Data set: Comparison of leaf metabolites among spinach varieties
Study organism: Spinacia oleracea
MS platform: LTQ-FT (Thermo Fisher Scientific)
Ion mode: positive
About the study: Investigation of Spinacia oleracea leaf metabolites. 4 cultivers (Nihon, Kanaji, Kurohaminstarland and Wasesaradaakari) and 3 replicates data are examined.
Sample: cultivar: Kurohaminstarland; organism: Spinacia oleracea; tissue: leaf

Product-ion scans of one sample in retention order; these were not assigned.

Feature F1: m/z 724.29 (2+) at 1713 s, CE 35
319.17:15 328.05:15 394.23:8 407.13:31 473.09:33 482.36:9 504.19:13 519.22:7 547.25:8 548.25:33 561.32:5 564.25:6 570.12:76 585.19:7 592.30:27 635.12:10 636.15:8 644.20:9 658.18:100 661.09:4 699.33:6 701.31:6 702.10:16 762.93:5 812.95:6 849.23:85 1007.38:11 1037.10:7 1127.26:6 1169.04:11 1182.96:4 1259.27:9 1315.23:98

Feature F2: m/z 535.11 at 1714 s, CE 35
345.17:14 359.07:100

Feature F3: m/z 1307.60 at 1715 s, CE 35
619.98:27 749.29:26 773.51:100 877.48:48

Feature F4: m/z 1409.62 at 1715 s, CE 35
812.30:100

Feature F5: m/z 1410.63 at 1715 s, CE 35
774.13:49 1192.78:100

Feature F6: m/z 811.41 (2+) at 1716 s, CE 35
666.23:10 680.32:52 722.73:10 728.11:5 736.90:100 737.84:4 788.26:12 788.88:4 793.54:9 1066.49:6 1164.39:5 1165.54:13 1222.44:7

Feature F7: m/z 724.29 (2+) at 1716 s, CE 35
319.03:42 327.89:12 407.08:19 407.76:7 473.03:55 491.39:7 504.12:14 539.63:8 548.13:36 564.18:15 570.02:81 585.23:8 592.12:10 628.33:9 635.26:8 636.28:11 649.38:7 658.24:85 689.70:20 690.93:12 699.10:14 701.90:17 706.32:7 760.34:18 808.90:27 848.43:14 849.24:100 861.47:9 869.61:19 884.44:8 1007.30:23 1037.09:7 1126.96:10 1139.50:18 1259.35:16 1315.19:90

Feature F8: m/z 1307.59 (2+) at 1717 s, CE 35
948.80:17 956.46:8 1379.53:100

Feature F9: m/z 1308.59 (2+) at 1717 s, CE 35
717.36:9 989.81:77 1054.21:76 1061.59:36 1103.70:21 1146.14:12 1184.48:22 1349.44:19 1436.30:43 1469.54:20 1580.34:71 1669.48:5 1749.02:100 1866.55:77

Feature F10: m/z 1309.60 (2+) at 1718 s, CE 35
397.31:20 589.17:25 964.09:12 1034.85:47 1116.16:47 1155.65:16 1244.48:20 1264.34:39 1291.70:16 1401.93:58 1463.02:100 1592.01:85 1613.55:10 1733.42:12

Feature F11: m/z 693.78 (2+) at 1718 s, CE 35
253.39:11 309.13:4 338.88:7 442.03:14 449.33:18 484.71:8 522.19:7 538.37:8 595.08:6 610.17:4 614.40:5 619.05:7 619.85:7 643.41:12 648.84:6 656.86:10 657.57:10 661.17:30 675.06:38 676.39:13 715.85:84 717.84:6 723.54:75 731.93:65 742.66:30 749.84:14 759.34:100 813.68:10 848.47:17 886.42:21 891.83:14 972.94:14 1053.13:11 1261.24:15

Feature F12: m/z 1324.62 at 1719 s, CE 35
486.32:10 795.56:7 845.33:14 911.37:11 990.12:5 1012.08:32 1114.45:8 1270.58:4 1282.80:100 1284.45:22 1288.66:13

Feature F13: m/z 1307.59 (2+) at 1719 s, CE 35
684.60:22 687.36:12 692.61:16 882.49:19 1264.59:12 1363.67:89 1484.69:100 1609.17:46 1612.67:25 1758.75:18

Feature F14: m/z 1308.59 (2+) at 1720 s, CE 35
784.35:4 938.69:49 1242.21:100 1245.50:11 1369.31:23 1393.44:43 1564.82:66 1866.64:73

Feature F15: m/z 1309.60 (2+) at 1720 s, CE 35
793.01:6 803.04:7 869.74:8 888.15:67 943.97:15 1150.01:11 1177.63:22 1287.59:65 1336.26:38 1406.69:97 1440.79:21 1443.19:5 1446.25:6 1447.03:40 1456.65:76 1523.28:16 1539.13:61 1547.96:20 1564.12:100 1629.39:12 1675.97:52 1678.47:44 1681.54:19

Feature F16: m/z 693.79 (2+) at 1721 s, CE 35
285.14:13 300.90:8 301.53:18 317.45:17 323.30:6 325.10:6 495.29:23 517.18:13 522.06:12 535.84:12 573.14:8 606.29:12 613.47:33 622.56:44 639.32:6 644.92:38 649.31:25 660.98:53 662.10:5 672.33:22 675.19:83 676.17:9 682.87:90 704.03:100 717.09:81 751.19:5 768.26:50 770.90:90 796.66:30 827.12:18 831.59:17 846.74:9 954.44:16 992.34:15 1167.29:4

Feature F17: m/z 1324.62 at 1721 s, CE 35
1099.34:100 1192.01:32 1306.63:70

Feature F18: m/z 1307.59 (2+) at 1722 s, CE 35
828.11:39 877.57:28 1055.46:14 1128.58:69 1290.68:15 1525.93:63 1789.04:100

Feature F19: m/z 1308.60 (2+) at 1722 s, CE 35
555.37:10 570.14:17 835.86:17 1198.42:9 1208.91:24 1386.92:55 1815.78:100

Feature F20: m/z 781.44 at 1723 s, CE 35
347.28:52 354.30:19 357.44:7 463.57:23 521.08:7 532.38:31 566.41:12 612.86:27 626.93:100 641.37:55 651.59:56 668.93:20 707.59:90 755.36:88 763.10:56 764.70:19

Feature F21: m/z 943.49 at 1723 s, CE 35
489.43:40 762.40:100 781.11:96 813.62:65 926.26:78

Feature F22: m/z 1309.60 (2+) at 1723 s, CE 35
529.25:9 602.68:23 750.38:25 779.21:24 829.04:16 837.46:33 877.55:24 1102.50:49 1125.13:21 1223.68:29 1399.19:20 1403.40:22 1404.45:91 1414.30:30 1494.00:43 1515.13:59 1526.45:8 1628.65:84 1630.09:24 1660.50:100 1938.33:5 1973.00:15

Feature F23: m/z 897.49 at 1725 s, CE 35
317.37:14 463.36:72 588.39:16 725.10:20 760.19:100 861.21:53 883.54:88

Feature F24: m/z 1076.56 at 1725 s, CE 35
761.64:100 1058.54:38

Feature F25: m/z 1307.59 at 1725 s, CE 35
1013.51:100

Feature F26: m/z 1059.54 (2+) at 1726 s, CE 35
454.19:4 724.92:11 883.38:11 974.06:10 976.23:15 1023.86:100 1026.51:15 1028.12:20 1030.03:9 1036.81:64 1044.95:83 1046.87:28 1161.31:21 1164.65:37 1290.39:5 1767.73:10 1882.13:9

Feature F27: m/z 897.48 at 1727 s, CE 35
693.85:76 723.62:76 829.59:100

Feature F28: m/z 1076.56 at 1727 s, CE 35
731.49:93 785.25:30 828.39:100 896.40:100 914.33:49 1058.42:35

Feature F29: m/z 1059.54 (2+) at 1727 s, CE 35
741.10:12 768.01:39 782.08:52 801.86:32 1013.32:64 1027.22:100 1036.17:40 1043.61:58 1087.37:39 1221.71:13 1258.75:29 1261.78:19 1279.32:29 1356.71:7 1373.53:9 1459.02:46

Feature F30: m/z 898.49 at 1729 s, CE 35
335.30:31 526.29:26 690.53:80 736.35:25 827.56:19 853.39:34 856.20:10 863.49:100

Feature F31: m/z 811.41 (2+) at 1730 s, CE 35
666.14:12 666.91:5 680.29:48 722.88:12 736.90:100 737.93:5 788.55:16 793.84:5 1065.43:4 1066.45:7 1164.61:9 1165.57:16 1166.48:4 1222.57:6

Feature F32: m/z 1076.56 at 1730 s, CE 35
781.42:49 1059.12:100

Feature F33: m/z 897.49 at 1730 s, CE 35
300.29:7 367.17:14 732.38:100 796.57:24 840.23:40 867.42:34 876.61:13 879.61:8

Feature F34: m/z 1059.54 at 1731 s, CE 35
481.37:53 523.15:4 742.99:63 748.72:72 753.89:6 846.91:28 875.18:8 894.54:54 897.51:12 921.48:76 941.33:14 1015.71:22 1022.10:15 1037.43:100 1044.02:45

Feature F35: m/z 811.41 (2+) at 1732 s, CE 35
666.21:16 667.01:4 680.20:53 680.98:13 722.75:14 727.95:6 736.73:100 737.46:29 788.44:26 794.03:7 1065.42:4 1066.48:7 1164.52:8 1165.52:17 1166.55:5 1221.63:6 1222.55:7

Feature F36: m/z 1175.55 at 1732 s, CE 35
641.08:80 765.39:100 927.10:97 1081.49:96 1139.34:28

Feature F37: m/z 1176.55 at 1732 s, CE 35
679.13:51 871.75:23 902.09:16 1018.30:36 1082.36:14 1147.94:100

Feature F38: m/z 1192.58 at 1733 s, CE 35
1011.18:100 1034.28:9

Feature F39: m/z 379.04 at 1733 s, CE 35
310.01:33 310.98:100

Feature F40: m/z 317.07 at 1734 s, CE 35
153.08:15 165.18:5 302.08:100 303.11:7
